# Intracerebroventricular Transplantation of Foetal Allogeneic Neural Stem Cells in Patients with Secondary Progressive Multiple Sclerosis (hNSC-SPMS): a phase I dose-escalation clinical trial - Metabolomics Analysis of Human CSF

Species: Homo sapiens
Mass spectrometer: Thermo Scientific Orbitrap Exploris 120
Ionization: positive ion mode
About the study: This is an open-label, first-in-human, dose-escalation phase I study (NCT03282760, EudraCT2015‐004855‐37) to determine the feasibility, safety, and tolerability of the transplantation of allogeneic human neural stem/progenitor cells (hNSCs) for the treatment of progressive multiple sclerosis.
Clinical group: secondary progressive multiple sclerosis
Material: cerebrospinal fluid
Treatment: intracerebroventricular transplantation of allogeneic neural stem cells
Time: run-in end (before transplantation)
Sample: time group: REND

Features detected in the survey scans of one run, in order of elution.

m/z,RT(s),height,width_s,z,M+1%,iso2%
295.1289,108,2.0e5,1,-,-,-
121.9663,108,1.9e5,3,-,-,-
169.1335,108,1.6e5,1,-,-,-
245.1359,108,1.4e5,1,-,-,-
158.0965,108,1.3e5,1,-,-,-
110.5218,108,1.2e5,1,-,-,-
241.1046,108,1.0e5,1,-,-,-
209.1649,108,9.2e4,1,-,-,-
633.1506,108,7.9e4,3,1,53,-
103.9556,108,5.1e4,3,-,-,-
157.9885,108,5.0e4,6,-,-,-
83.0605,108,4.9e4,4,-,-,-
169.0859,108,4.8e4,57,-,-,-
157.0859,108,4.3e4,8,-,-,-
158.9860,108,3.9e4,6,-,-,-
153.0910,108,3.3e4,2,-,-,-
349.1833,108,1.9e5,1,-,-,-
158.1176,108,1.8e5,1,-,-,-
344.2279,108,1.8e5,1,-,-,-
303.9993,108,1.1e5,1,-,-,-
152.0706,108,8.3e4,2,-,-,-
227.1252,108,7.6e4,2,-,-,-
327.2014,108,7.4e4,1,-,-,-
183.0992,108,3.7e5,1,-,-,-
559.1316,108,1.1e5,7,-,-,-
143.1067,108,1.0e5,1,-,-,-
150.1278,108,8.1e4,2,-,-,-
225.1096,108,8.0e4,2,-,-,-
142.0863,108,3.7e4,5,-,-,-
167.1067,108,3.5e4,5,-,-,-
255.1566,109,6.8e4,1,-,-,-
910.0515,109,6.2e4,2,-,-,-
836.0444,109,6.4e5,1,1,41,-
835.7947,109,6.4e5,1,1,38,-
955.2643,109,6.3e5,1,1,30,-
835.7318,109,5.5e5,1,-,-,-
834.9205,109,5.5e5,1,-,-,-
891.8472,109,4.5e5,1,-,-,-
953.9074,109,4.4e5,1,1,74,-
835.0449,109,4.3e5,1,-,-,-
786.9836,109,4.3e5,1,-,-,-
953.9789,109,4.1e5,1,-,-,-
835.6702,109,3.9e5,1,2,84,-
836.8562,109,3.6e5,1,1,33,-
954.1930,109,3.3e5,1,-,-,-
890.3132,109,3.2e5,1,1,90,-
786.6895,109,3.2e5,1,-,-,-
956.4058,109,2.9e5,1,1,34,-
834.7324,109,2.8e5,1,-,-,-
785.8666,109,2.7e5,1,-,-,-
892.7798,109,2.4e5,1,1,29,-
787.6294,109,2.2e5,1,-,-,-
892.9807,109,2.1e5,1,-,-,-
834.6696,109,2.0e5,1,2,90,-
743.0962,109,2.0e5,1,-,-,-
892.5127,109,2.0e5,1,1,54,-
785.7496,109,1.9e5,1,-,-,-
892.9127,109,1.9e5,1,-,-,-
743.0411,109,1.8e5,2,-,-,-
837.1068,109,1.8e5,1,-,-,-
890.1799,109,1.8e5,1,-,-,-
956.4776,109,1.7e5,1,-,-,-
743.2070,109,1.6e5,2,-,-,-
955.6932,109,1.6e5,1,2,141,-
835.2960,109,1.4e5,2,-,-,-
955.6215,109,1.4e5,1,2,84,-
892.3785,109,1.1e5,2,-,-,-
742.3179,109,1.0e5,1,-,-,-
830.3560,109,1.0e5,1,-,-,-
744.3180,109,7.7e4,1,-,-,-
950.6159,109,7.6e4,1,-,-,-
934.8264,109,7.3e4,1,-,-,-
957.9770,109,7.1e4,1,-,-,-
872.5730,109,7.1e4,1,-,-,-
836.6058,109,6.5e4,1,-,-,-
90.0075,110,9.1e4,6,-,-,-
279.9941,110,5.2e5,1,-,-,-
958.5488,110,1.1e5,1,-,-,-
170.4693,110,1.0e5,4,-,-,-
744.0407,110,7.4e4,2,-,-,-
271.2268,110,4.3e5,13,-,-,-
99.0138,110,2.5e5,2,-,-,-
459.2566,110,2.4e5,1,-,-,-
98.0137,110,2.1e5,65,-,-,-
110.5218,110,2.1e5,1,-,-,-
77.9988,110,1.3e5,12,-,-,-
130.9665,110,1.2e5,1,-,-,-
837.9192,110,1.0e5,2,-,-,-
156.9660,110,8.0e4,1,-,-,-
112.5194,110,7.6e4,2,-,-,-
130.0500,110,6.6e4,9,-,-,-
145.0495,110,5.5e5,6,-,-,-
95.0605,110,5.0e5,1,-,-,-
186.9562,110,4.4e5,3,-,-,-
84.0445,110,4.3e5,1,-,-,-
313.2738,110,3.9e5,18,-,-,-
215.1253,110,3.9e5,1,-,-,-
199.9879,110,3.5e5,3,-,-,-
119.0857,110,3.2e5,15,-,-,-
127.0391,110,3.1e5,8,-,-,-
100.0759,110,2.7e5,12,-,-,-
190.9793,110,2.4e5,7,-,-,-
176.9719,110,2.4e5,1,-,-,-
130.1591,110,2.4e5,4,-,-,-
102.0552,110,2.1e5,6,-,-,-
359.3156,110,2.1e5,7,-,-,-
171.9930,110,2.0e5,3,-,-,-
255.2319,110,1.9e5,13,-,-,-
121.0649,110,1.8e5,4,-,-,-
144.0656,110,1.7e5,13,-,-,-
128.0707,110,1.5e5,6,-,-,-
189.1486,110,1.5e5,1,-,-,-
158.0029,110,1.4e5,4,-,-,-
149.9528,110,1.4e5,5,-,-,-
192.9762,110,1.3e5,5,-,-,-
239.1754,110,1.3e5,1,-,-,-
195.9934,110,1.3e5,19,-,-,-
464.1304,110,1.2e5,13,-,-,-
297.2425,110,1.2e5,19,-,-,-
181.0720,110,1.0e5,6,-,-,-
253.2162,110,1.0e5,15,-,-,-
132.1020,110,9.8e4,17,-,-,-
152.0473,110,9.2e4,8,-,-,-
465.1271,110,7.5e4,10,-,-,-
269.1385,110,7.0e4,3,-,-,-
894.9103,110,5.8e4,2,-,-,-
163.0390,111,4.3e5,1,-,-,-
211.1304,111,4.2e5,1,-,-,-
170.1175,111,2.6e5,1,-,-,-
171.1380,111,2.4e5,2,-,-,-
113.0169,111,1.3e5,15,-,-,-
283.2632,111,1.3e5,13,-,-,-
253.1409,111,1.1e5,2,-,-,-
146.0812,111,6.1e4,9,-,-,-
169.0838,111,1.6e5,1,-,-,-
115.0755,111,1.4e5,1,-,-,-
255.1565,111,1.3e5,2,-,-,-
353.6489,111,1.0e5,2,-,-,-
185.0808,111,6.1e4,8,-,-,-
213.1418,111,6.2e5,2,-,-,-
385.2197,111,5.5e5,1,-,-,-
363.2378,111,4.2e5,1,-,-,-
102.0340,111,3.7e5,10,-,-,-
269.1723,111,2.7e5,1,-,-,-
347.2041,111,2.7e5,1,-,-,-
198.0559,111,8.5e4,1,-,-,-
140.0683,111,3.8e5,15,-,-,-
94.0452,111,3.4e5,9,-,-,-
299.2581,111,1.6e5,17,-,-,-
314.2771,111,9.8e4,10,-,-,-
259.1525,111,8.5e4,1,-,-,-
267.1201,111,8.4e4,2,-,-,-
112.5196,111,7.7e4,2,-,-,-
102.0916,111,6.2e4,3,-,-,-
99.0138,112,2.3e5,1,-,-,-
269.2112,112,1.5e5,17,-,-,-
103.5078,112,9.3e4,6,-,-,-
200.9723,112,8.0e4,11,-,-,-
448.2906,112,8.0e4,5,-,-,-
295.1150,112,7.1e4,3,-,-,-
104.5072,112,6.0e4,5,-,-,-
345.2272,112,1.9e5,1,-,-,-
102.5094,112,1.2e5,7,-,-,-
174.1124,112,8.0e4,1,-,-,-
763.9805,112,7.4e4,3,-,-,-
301.1159,112,3.4e5,1,-,-,-
257.1680,112,1.7e5,2,-,-,-
169.1223,112,1.0e5,3,-,-,-
209.1147,112,9.0e4,3,-,-,-
255.1198,112,6.0e4,3,-,-,-
101.0963,112,5.1e4,4,-,-,-
767.4266,112,4.8e4,5,-,-,-
111.5193,113,4.0e5,14,-,-,-
343.2116,113,2.6e5,15,-,-,-
321.1309,113,2.4e5,1,-,-,-
330.1629,113,1.0e5,15,-,-,-
299.1490,113,1.0e5,1,-,-,-
862.8525,113,9.5e4,2,-,-,-
110.0602,113,9.2e4,2,-,-,-
862.6011,113,7.3e4,2,-,-,-
341.3051,113,6.1e4,17,-,-,-
282.2792,113,5.9e4,13,-,-,-
158.0812,113,4.3e4,14,-,-,-
149.1172,113,5.2e5,1,-,-,-
273.0969,113,1.1e5,15,-,-,-
303.0584,113,1.1e5,6,-,-,-
169.0859,113,8.6e4,5,-,-,-
767.2036,113,7.2e4,3,-,-,-
224.1271,113,5.4e4,3,-,-,-
143.1067,113,4.7e4,4,-,-,-
115.0391,113,4.2e4,3,-,-,-
441.2460,113,2.8e5,1,1,26,-
131.9743,113,2.0e5,13,-,-,-
170.0964,113,1.5e5,17,-,-,-
209.1285,113,1.0e5,2,-,-,-
112.5279,113,9.3e4,12,-,-,-
862.9788,113,7.3e4,3,-,-,-
197.1285,113,7.0e4,2,-,-,-
155.1066,113,6.3e4,4,-,-,-
283.1149,113,6.0e4,3,-,-,-
201.1121,113,5.7e4,6,-,-,-
115.0749,113,5.3e4,3,-,-,-
194.1151,113,5.0e5,2,-,-,-
172.1332,113,2.1e5,2,-,-,-
94.5024,113,7.4e4,6,-,-,-
116.0151,113,5.9e4,5,-,-,-
766.9808,113,5.9e4,1,-,-,-
185.1536,113,5.4e4,2,-,-,-
241.1800,113,5.2e4,4,-,-,-
297.1308,113,4.9e4,2,-,-,-
137.9875,113,4.0e4,7,-,-,-
405.2463,114,6.2e4,1,-,-,-
115.0157,114,6.2e4,7,-,-,-
178.9907,114,6.1e4,11,-,-,-
766.7570,114,6.1e4,2,-,-,-
116.1071,114,4.9e4,2,-,-,-
369.3516,114,4.7e4,14,-,-,-
166.0862,114,4.6e4,4,-,-,-
171.9847,114,4.4e4,5,-,-,-
494.8119,114,4.3e4,9,-,-,-
173.0301,114,4.0e4,3,-,-,-
215.1253,114,3.7e5,1,-,-,-
361.2222,114,2.5e5,15,-,-,-
251.1853,114,1.1e5,1,-,-,-
281.1721,114,1.1e5,4,-,-,-
265.1045,114,8.7e4,4,-,-,-
217.1798,114,7.2e4,2,-,-,-
179.1066,114,4.8e4,2,-,-,-
122.5473,114,4.4e4,2,-,-,-
94.5457,114,3.9e4,4,-,-,-
167.0128,114,3.8e4,2,-,-,-
273.1672,114,3.8e5,1,-,-,-
340.2095,114,2.3e5,1,-,-,-
68.9935,114,1.1e5,14,-,-,-
201.1849,114,1.0e5,1,-,-,-
223.1693,114,1.0e5,1,-,-,-
109.1014,114,8.9e4,2,-,-,-
237.2213,114,5.4e4,9,-,-,-
225.1124,114,5.0e4,4,-,-,-
125.0962,114,3.5e4,5,-,-,-
214.0443,114,2.3e5,1,-,-,-
90.0085,114,1.7e5,5,-,-,-
153.1274,114,1.2e5,1,-,-,-
93.5040,114,1.1e5,6,-,-,-
211.1307,114,8.4e4,1,-,-,-
311.1464,114,6.1e4,4,-,-,-
100.0395,114,3.8e4,4,-,-,-
223.1305,114,3.7e4,3,-,-,-
186.0761,114,3.7e4,10,-,-,-
303.2530,114,3.5e4,4,-,-,-
137.1326,115,2.7e5,1,-,-,-
445.2773,115,1.2e5,2,-,-,-
135.1169,115,8.8e4,1,-,-,-
423.2953,115,4.1e4,2,-,-,-
405.2847,115,3.9e4,1,-,-,-
159.1128,115,3.9e4,3,-,-,-
307.1152,115,3.6e4,4,-,-,-
175.0341,115,3.8e5,3,-,-,-
441.2460,115,2.7e5,2,-,-,-
114.0173,115,1.4e5,8,-,-,-
311.0091,115,7.2e4,2,-,-,-
285.2038,115,7.1e4,1,-,-,-
213.1486,115,5.1e4,4,-,-,-
235.0940,115,4.7e4,4,-,-,-
285.1306,115,4.5e4,1,-,-,-
185.1172,115,4.1e4,4,-,-,-
631.1930,115,4.0e4,2,-,-,-
194.1175,115,3.9e4,3,-,-,-
199.0964,115,3.7e4,4,-,-,-
314.2326,115,1.8e5,1,-,-,-
269.1356,115,1.7e5,1,-,-,-
313.1625,115,4.9e4,6,-,-,-
237.1095,115,3.4e4,3,-,-,-
171.0139,116,2.8e5,1,-,-,-
628.1952,116,2.3e5,14,1,53,34
194.0299,116,1.9e5,1,-,-,-
291.1957,116,8.5e4,1,-,-,-
271.1148,116,5.5e4,3,-,-,-
311.2196,116,5.3e4,5,-,-,-
291.1203,116,4.4e4,5,-,-,-
339.1415,116,4.4e4,5,-,-,-
165.0910,116,3.7e4,8,-,-,-
267.1566,116,3.0e5,2,1,12,-
153.0546,116,2.9e5,1,-,-,-
367.2091,116,2.5e5,2,1,25,-
88.5092,116,1.6e5,17,-,-,-
277.1046,116,6.7e4,3,-,-,-
309.1672,116,5.8e4,6,-,-,-
223.0938,116,4.4e4,3,-,-,-
309.1309,116,4.3e4,8,-,-,-
255.1229,116,3.3e4,4,-,-,-
345.2272,116,3.1e5,1,-,-,-
287.0174,116,1.9e5,2,-,-,-
265.0355,116,1.5e5,2,-,-,-
127.1119,116,9.9e4,4,-,-,-
225.0429,116,7.8e4,3,-,-,-
227.1642,116,6.6e4,3,-,-,-
145.1223,116,6.5e4,4,-,-,-
353.1571,116,6.0e4,2,-,-,-
302.0200,116,4.6e5,1,-,-,-
158.9641,116,3.4e5,1,-,-,-
159.9692,116,3.3e5,1,-,-,-
99.0138,116,2.6e5,5,-,-,-
633.1506,116,2.2e5,17,1,53,35
172.9563,116,2.1e5,11,-,-,-
199.1692,116,2.1e5,2,-,-,-
111.5220,116,2.0e5,16,-,-,-
135.0030,116,1.7e5,1,-,-,-
239.1615,116,1.5e5,2,-,-,-
180.9898,116,1.2e5,2,-,-,-
283.0305,116,9.6e4,1,-,-,-
186.9810,116,9.5e4,2,-,-,-
181.9882,116,7.5e4,2,-,-,-
112.5198,116,7.0e4,8,-,-,-
708.1700,116,6.7e4,12,1,73,-
174.9534,116,6.2e4,11,-,-,-
183.9875,116,5.7e4,5,-,-,-
295.1893,116,5.4e4,2,-,-,-
187.1327,116,5.0e4,2,-,-,-
139.9633,116,4.8e4,1,-,-,-
116.5243,116,4.7e4,14,-,-,-
224.9885,116,4.4e4,12,-,-,-
243.1591,116,3.5e4,5,-,-,-
329.1596,117,6.1e5,15,-,-,-
177.0397,117,6.0e5,1,-,-,-
168.0550,117,5.7e5,1,-,-,-
150.0444,117,5.1e5,1,-,-,-
166.1121,117,3.3e5,1,-,-,-
169.0347,117,3.1e5,1,-,-,-
191.0710,117,3.0e5,1,-,-,-
192.0506,117,2.0e5,1,-,-,-
131.5336,117,1.9e5,18,-,-,-
151.0242,117,1.7e5,1,-,-,-
207.0867,117,1.3e5,1,-,-,-
89.0084,117,1.2e5,18,-,-,-
331.2170,117,1.0e5,1,-,-,-
174.0401,117,9.1e4,2,-,-,-
139.9880,117,8.9e4,13,-,-,-
185.9833,117,8.0e4,2,-,-,-
207.0991,117,7.6e4,3,-,-,-
362.2255,117,6.1e4,10,-,-,-
151.1118,117,4.4e4,6,-,-,-
119.5231,117,4.0e4,7,-,-,-
174.9567,117,3.8e4,3,-,-,-
121.9663,117,3.7e5,16,-,-,-
279.1202,117,2.3e5,1,-,-,-
331.2092,117,1.3e5,1,-,-,-
593.1580,117,1.2e5,20,1,46,-
208.1307,117,9.7e4,1,-,-,-
269.1386,117,8.5e4,5,-,-,-
152.9949,117,7.4e4,13,-,-,-
668.1776,117,7.1e4,7,1,54,-
186.1488,117,6.4e4,1,-,-,-
259.1541,117,5.7e4,8,-,-,-
274.1649,117,5.6e4,2,-,-,-
160.0968,117,5.1e4,5,-,-,-
128.1071,117,4.5e4,4,-,-,-
109.5242,117,4.3e4,11,-,-,-
239.1280,117,4.2e4,6,-,-,-
157.0132,117,3.8e4,8,-,-,-
371.1013,117,6.4e5,20,1,24,-
110.5219,117,6.4e5,16,-,-,-
554.1761,117,1.7e5,17,1,43,-
702.2139,117,1.4e5,9,1,59,-
295.2268,117,1.3e5,2,-,-,-
256.2635,117,1.1e5,15,-,-,-
313.2375,117,1.1e5,2,-,-,-
331.2479,117,1.0e5,1,-,-,-
350.2619,117,4.4e4,2,-,-,-
372.2438,117,4.3e4,2,-,-,-
225.0605,117,3.8e4,6,-,-,-
411.3036,117,3.4e4,2,-,-,-
426.2181,117,3.8e5,21,-,-,-
107.0705,117,2.2e5,1,-,-,-
119.0138,117,1.7e5,16,-,-,-
405.2385,117,1.4e5,15,-,-,-
247.2268,117,7.8e4,1,-,-,-
192.1746,117,6.9e4,1,-,-,-
293.1359,117,6.8e4,4,-,-,-
251.1251,117,6.8e4,9,-,-,-
89.0598,117,6.5e4,2,-,-,-
281.1356,117,5.9e4,4,-,-,-
130.0863,117,5.6e4,7,-,-,-
337.1621,117,5.4e4,8,-,-,-
351.1416,117,4.2e4,5,-,-,-
105.5200,117,3.3e4,2,-,-,-
177.1274,118,4.8e5,1,-,-,-
239.0890,118,2.1e5,1,-,-,-
103.9556,118,2.0e5,15,-,-,-
230.1751,118,1.8e5,1,-,-,-
105.9537,118,9.4e4,14,-,-,-
197.1172,118,8.1e4,1,-,-,-
257.1362,118,6.8e4,2,-,-,-
537.1498,118,5.1e4,16,-,-,-
180.1019,118,4.3e4,3,-,-,-
113.5175,118,4.0e4,3,-,-,-
367.2091,118,4.3e5,1,1,17,-
327.2167,118,2.6e5,1,-,-,-
207.1591,118,2.6e5,1,-,-,-
303.0584,118,7.3e4,6,-,-,-
